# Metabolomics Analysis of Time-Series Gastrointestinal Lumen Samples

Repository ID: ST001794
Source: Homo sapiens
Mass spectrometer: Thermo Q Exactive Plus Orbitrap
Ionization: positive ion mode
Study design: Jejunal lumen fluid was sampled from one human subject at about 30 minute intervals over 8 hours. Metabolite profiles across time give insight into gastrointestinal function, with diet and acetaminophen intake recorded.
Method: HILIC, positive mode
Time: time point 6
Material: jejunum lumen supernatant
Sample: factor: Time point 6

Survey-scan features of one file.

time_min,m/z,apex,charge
8.89,200.104,5.0e5,-
8.89,294.182,4.9e5,-
8.89,319.065,4.4e5,-
8.89,84.045,4.1e5,1
8.89,175.074,2.8e5,-
8.89,214.068,1.7e5,-
8.90,72.081,1.6e6,-
8.90,214.031,5.4e5,-
8.90,214.145,5.4e5,-
8.90,240.096,5.0e5,-
8.90,414.272,2.3e5,-
8.90,333.193,1.8e5,-
8.90,124.040,9.5e5,-
8.90,144.983,8.1e5,-
8.90,214.033,6.4e5,-
8.90,195.044,3.7e5,-
8.90,396.187,2.2e5,-
8.90,197.056,1.8e5,-
8.91,95.049,5.6e5,1
8.91,201.087,5.3e5,-
8.91,326.183,2.4e5,-
8.92,456.294,1.0e6,1
8.92,115.123,8.7e5,-
8.92,219.098,5.7e5,-
8.92,241.080,3.1e5,-
8.92,345.226,2.9e5,-
8.92,61.040,2.5e5,-
8.93,139.123,2.2e6,-
8.93,221.114,1.7e5,-
8.93,237.078,1.6e5,-
8.94,335.096,6.2e5,1
8.95,199.069,1.3e6,-
8.95,159.077,1.0e6,-
8.95,177.087,7.0e5,-
8.96,72.081,1.6e6,-
8.96,383.117,6.9e5,-
8.96,205.069,5.2e5,-
8.96,202.069,5.1e5,-
8.96,230.115,2.8e5,-
8.96,269.162,2.4e5,-
8.96,343.173,1.8e5,-
8.97,188.176,1.7e6,1
8.97,116.107,1.0e6,-
8.97,115.123,8.9e5,-
8.97,379.086,6.5e5,1
8.97,238.046,3.8e5,-
8.97,361.075,2.9e5,-
8.97,216.064,1.1e6,-
8.97,260.198,1.1e6,1
8.97,374.130,3.4e5,-
8.98,226.080,1.7e6,1
8.98,711.255,3.5e5,-
8.98,709.239,2.8e5,1
8.98,345.140,2.3e5,-
8.98,74.108,1.9e5,-
8.98,339.093,1.7e5,-
8.99,102.128,1.5e6,-
8.99,204.099,8.8e5,-
8.99,390.198,8.7e5,1
8.99,183.087,8.5e5,-
8.99,229.130,5.1e5,-
8.99,362.167,5.0e5,1
8.99,383.096,3.9e5,-
8.99,112.095,2.1e5,-
8.99,570.213,1.7e5,-
9.00,294.182,2.7e5,-
9.00,333.193,2.3e5,-
9.01,268.140,1.0e6,1
9.01,83.061,7.8e5,-
9.01,60.045,6.7e5,-
9.03,314.109,2.1e5,-
9.05,293.085,9.5e5,1
9.05,313.114,2.8e5,-
9.06,72.081,1.6e6,-
9.06,105.045,2.1e5,-
9.06,345.226,1.7e5,-
9.07,349.111,2.7e5,-
9.08,260.198,4.1e5,1
9.09,371.241,2.0e5,1
9.09,607.321,1.7e5,2
9.09,162.077,1.5e6,1
9.09,202.069,9.5e5,-
9.09,214.147,6.9e5,-
9.09,198.177,1.8e5,-
9.10,111.092,2.1e6,-
9.10,203.151,1.9e6,1
9.10,75.100,1.2e6,-
9.10,151.097,2.1e5,-
9.11,180.087,8.9e5,1
9.11,297.118,2.4e5,-
9.12,353.106,1.8e6,-
9.12,83.061,6.8e5,-
9.12,275.136,2.2e5,-
9.13,118.065,2.3e6,-
9.13,302.172,2.9e5,-
9.13,74.094,2.2e5,-
9.13,74.108,2.0e5,-
9.14,354.110,2.7e5,-
9.15,376.183,2.0e5,-
9.15,446.153,1.8e5,-
9.15,102.128,1.3e6,-
9.15,362.167,6.3e5,1
9.15,177.087,2.5e5,-
9.16,139.123,1.9e6,-
9.16,214.032,6.6e5,-
9.16,214.150,4.8e5,-
9.16,711.254,3.2e5,1
9.16,142.004,2.2e5,-
9.16,288.229,1.8e5,-
9.16,147.066,1.8e5,-
9.16,91.779,1.7e5,-
9.17,183.087,1.5e6,1
9.17,383.096,3.2e5,1
9.17,129.055,2.8e5,-
9.18,291.070,7.7e5,1
9.18,248.125,5.5e5,-
9.18,218.114,4.0e5,-
9.18,345.140,2.9e5,-
9.18,165.076,2.9e5,-
9.18,286.114,2.1e5,-
9.18,317.219,1.9e5,-
9.18,89.079,1.6e5,-
9.19,260.198,1.3e6,1
9.19,111.044,1.7e5,-
9.20,118.065,2.3e6,-
9.20,83.061,6.6e5,-
9.20,103.123,1.7e5,-
9.21,86.097,3.6e5,-
9.23,102.128,1.4e6,-
9.23,206.153,9.3e5,2
9.23,122.097,9.0e5,-
9.23,144.983,7.7e5,-
9.23,214.030,3.9e5,-
9.23,321.080,2.4e5,-
9.23,494.813,2.0e5,-
9.23,163.133,9.6e5,-
9.23,90.092,7.8e5,-
9.23,204.099,6.5e5,-
9.23,444.283,4.3e5,-
9.23,226.080,3.2e5,-
9.23,74.100,1.7e5,-
9.24,77.039,1.5e6,-
9.24,142.004,1.8e5,-
9.25,361.246,3.9e5,1
9.25,249.109,3.1e5,-
9.25,214.116,1.6e5,-
9.26,207.098,2.8e5,-
9.26,205.083,1.9e5,-
9.26,174.077,1.6e5,-
9.26,357.251,9.9e5,1
9.26,344.157,2.9e5,-
9.26,552.192,1.8e5,-
9.27,274.188,1.4e6,1
9.27,179.129,1.3e6,2
9.27,366.139,9.8e5,1
9.27,114.092,6.6e5,-
9.27,535.289,3.3e5,-
9.28,90.092,8.4e5,-
9.28,198.177,1.8e5,-
9.29,214.034,6.6e5,1
9.29,414.163,2.5e5,-
9.29,185.129,2.0e5,-
9.29,74.085,1.9e5,-
9.29,375.225,1.6e5,-
9.30,163.072,4.2e5,-
9.30,234.109,3.0e5,-
9.30,248.125,1.9e5,-
9.30,343.235,1.8e5,-
9.30,256.091,1.7e5,-
9.30,116.107,9.0e5,-
9.30,214.144,3.9e5,-
9.31,111.092,2.3e6,-
9.31,246.182,1.2e6,1
9.31,175.145,9.1e5,1
9.31,497.149,3.5e5,1
9.31,389.240,2.8e5,-
9.31,142.004,2.0e5,-
9.32,527.160,1.2e6,1
9.32,298.102,2.6e5,-
9.32,416.263,1.9e5,-
9.32,74.094,1.9e5,-
9.33,276.120,1.1e6,1
9.33,90.092,8.6e5,-
9.33,204.099,2.3e5,-
9.34,272.136,1.4e6,1
9.34,83.061,7.0e5,1
9.34,189.135,1.8e5,-
9.34,462.208,1.6e5,-
9.34,277.104,7.0e5,-
9.34,388.182,4.7e5,1
9.34,181.028,4.0e5,-
9.34,440.226,3.0e5,-
9.34,313.113,2.9e5,-
9.34,299.086,2.0e5,-
9.34,190.083,1.8e5,-
9.34,381.080,1.8e5,-
9.34,136.058,1.6e5,-
9.35,212.065,2.9e5,-
9.35,119.053,2.2e5,-
9.35,274.090,2.0e5,-
9.35,252.108,2.0e5,-
9.35,479.181,2.0e5,-
9.36,304.162,1.9e6,1
9.36,360.151,8.3e5,1
9.36,347.230,3.6e5,-
9.36,294.113,1.9e5,-
9.36,287.125,1.8e5,-
9.37,77.039,1.6e6,-
9.37,374.241,2.1e5,-
9.38,338.183,1.6e6,1
9.38,91.058,2.9e5,-
9.38,227.017,2.4e5,-
9.38,111.092,2.3e6,-
9.38,274.188,1.6e6,1
9.38,222.061,2.8e5,-
9.38,225.124,2.4e5,-
9.39,139.123,1.8e6,-
9.39,102.128,1.5e6,-
9.39,115.123,8.0e5,-
9.39,253.130,7.2e5,-
9.39,388.257,6.5e5,1
9.39,235.094,2.0e5,-
9.40,505.262,5.7e5,1
9.40,417.162,4.8e5,1
9.40,455.117,4.1e5,1
9.41,89.108,1.9e6,-
9.41,434.188,1.7e6,1
9.41,329.158,5.3e5,-
9.41,553.218,3.5e5,1
9.41,255.108,3.3e5,-
9.42,262.104,3.2e5,-
9.42,163.072,2.3e5,-
9.42,204.099,2.2e5,-
9.42,74.108,1.9e5,-
9.42,261.145,1.8e5,-
9.42,403.256,4.3e5,1
9.43,118.065,2.1e6,-
9.44,111.092,2.1e6,-
9.44,213.229,1.6e5,-
9.45,207.640,1.9e6,2
9.45,234.109,1.9e6,1
9.45,527.160,6.2e5,1
9.45,88.112,6.0e5,-
9.45,310.177,3.3e5,-
9.45,414.272,2.3e5,-
9.45,74.085,1.7e5,-
9.45,275.136,2.1e6,1
9.45,297.118,4.7e5,-
9.45,256.091,3.2e5,-
9.45,276.156,2.6e5,-
9.45,79.021,2.6e5,-
9.45,327.129,1.7e5,-
9.45,340.124,1.6e5,-
9.47,227.115,1.9e6,1
9.47,365.107,4.0e5,1
9.47,74.098,3.0e5,-
9.48,161.109,7.1e5,-
9.48,161.129,2.3e5,-
9.48,198.177,1.7e5,-
9.48,239.014,1.7e5,-
9.49,214.147,6.8e5,-
9.49,298.102,3.1e5,-
9.49,317.097,1.9e5,-
9.49,144.139,1.8e5,-
9.49,111.092,2.1e6,1
9.49,139.123,1.7e6,-
9.49,276.120,6.8e5,-
9.49,295.115,3.7e5,-
9.49,310.115,2.1e5,-
9.49,301.152,1.8e5,-
9.49,98.097,1.6e5,-
9.49,78.042,1.6e5,-
9.50,235.094,2.0e5,-
9.50,136.590,2.0e5,-
9.51,122.097,7.9e5,-
9.52,256.091,3.0e5,-
9.52,214.144,2.7e5,-
9.53,115.103,6.7e5,-
9.53,193.083,4.5e5,-
9.53,375.225,1.7e5,-
9.53,343.210,2.3e5,-
9.53,190.083,1.9e5,-
9.54,283.102,7.9e5,-
9.54,83.061,7.0e5,-
9.55,261.120,1.1e6,-
9.56,220.094,4.3e5,-
9.56,183.091,4.1e5,-
9.56,110.072,3.4e5,-
9.56,242.075,2.9e5,-
9.56,114.097,1.8e5,-
9.57,160.102,1.0e6,-
9.57,115.103,9.2e5,-
9.57,527.160,8.2e5,-
9.57,244.167,5.0e5,-
9.57,198.177,2.0e5,-
9.57,162.106,1.7e5,-
9.57,234.182,3.7e5,-
9.60,349.232,1.8e6,1
9.60,356.276,1.1e6,-
9.60,197.102,9.1e5,-
9.60,60.045,6.6e5,-
9.60,214.150,4.8e5,-
9.60,371.213,4.6e5,-
9.60,183.161,4.3e5,-
9.60,116.071,3.7e5,-
9.60,158.093,3.1e5,-
9.60,378.258,2.4e5,-
9.60,355.269,2.0e5,-
9.60,363.319,1.9e5,-
9.60,358.270,1.8e5,-
9.60,180.151,1.7e5,-
9.60,292.199,1.7e5,-
9.60,176.117,1.5e6,-
9.60,214.032,6.8e5,-
9.60,130.098,4.3e5,-
9.60,70.065,3.4e5,-
9.60,204.146,3.3e5,-
9.60,74.085,1.7e5,-
9.63,72.081,2.3e6,-
9.63,100.112,5.0e5,-
9.63,220.094,4.4e5,-
9.64,77.039,1.9e6,-
9.64,139.123,1.6e6,-
9.64,522.204,1.0e6,1
9.64,116.107,8.3e5,-
9.64,88.112,6.6e5,-
9.64,257.125,1.9e5,-
9.64,411.747,1.8e5,-
9.64,85.029,1.7e5,-
9.64,111.092,2.0e6,-
9.64,272.173,1.2e6,1
9.64,214.146,7.2e5,1
9.64,214.113,1.7e5,-
9.65,198.177,2.0e5,-
9.66,84.081,2.2e6,1
9.66,92.131,6.8e5,-
9.66,213.099,4.7e5,-
9.66,329.194,3.6e5,-
9.66,174.136,2.6e5,-
9.66,114.097,1.8e5,-
9.66,345.214,1.6e5,-
9.67,244.167,4.9e5,-
9.67,91.125,3.1e5,-
9.67,142.004,2.1e5,-
9.67,137.131,1.8e5,-
9.68,90.092,1.4e6,-
9.68,169.095,1.1e6,-
9.68,129.103,6.2e5,-
9.68,154.157,6.0e5,-
9.68,177.145,5.0e5,-
9.68,148.111,2.9e5,-
9.68,191.077,2.3e5,-
9.68,317.194,2.2e5,-
9.68,137.153,2.0e5,-
9.68,90.119,1.8e5,-
9.68,102.128,1.5e6,-
9.68,301.188,5.6e5,-
9.69,80.050,1.6e5,-
9.70,227.115,5.3e5,-
9.71,111.092,1.9e6,-
9.71,221.150,2.0e5,-
9.71,659.335,1.9e5,-
9.71,95.049,6.1e5,-
9.71,651.284,4.6e5,-
9.71,543.134,2.0e5,-
9.72,117.099,1.6e6,1
9.72,90.092,1.5e6,-
9.72,75.100,1.1e6,-
9.72,550.235,4.7e5,-
9.72,72.078,3.7e5,-
9.72,639.281,3.3e5,-
9.72,389.216,3.0e5,-
9.72,260.054,2.9e5,-
9.72,127.039,2.8e5,-
9.72,359.205,2.6e5,-
9.72,401.216,1.8e5,-
9.73,200.619,1.8e5,-
9.74,218.151,9.6e5,1
9.74,214.144,3.3e5,-
9.74,119.090,1.9e5,-
9.75,285.120,2.2e5,-
9.75,115.123,7.6e5,-
9.75,262.105,1.8e5,-
9.75,386.216,1.6e5,-
9.76,102.128,1.5e6,-
9.76,331.199,2.8e5,-
9.77,74.108,1.7e5,-
9.78,284.136,1.5e6,1
9.78,221.078,1.8e5,-
9.78,306.118,1.7e5,-
9.79,88.112,6.1e5,-
9.79,243.110,4.2e5,-
9.79,74.085,1.8e5,-
9.80,90.092,1.8e6,-
9.80,276.168,1.1e6,1
9.80,319.162,6.2e5,1
9.80,214.035,6.0e5,1
9.81,140.996,2.3e5,-
9.81,304.188,2.1e5,-
9.81,70.065,1.8e5,-
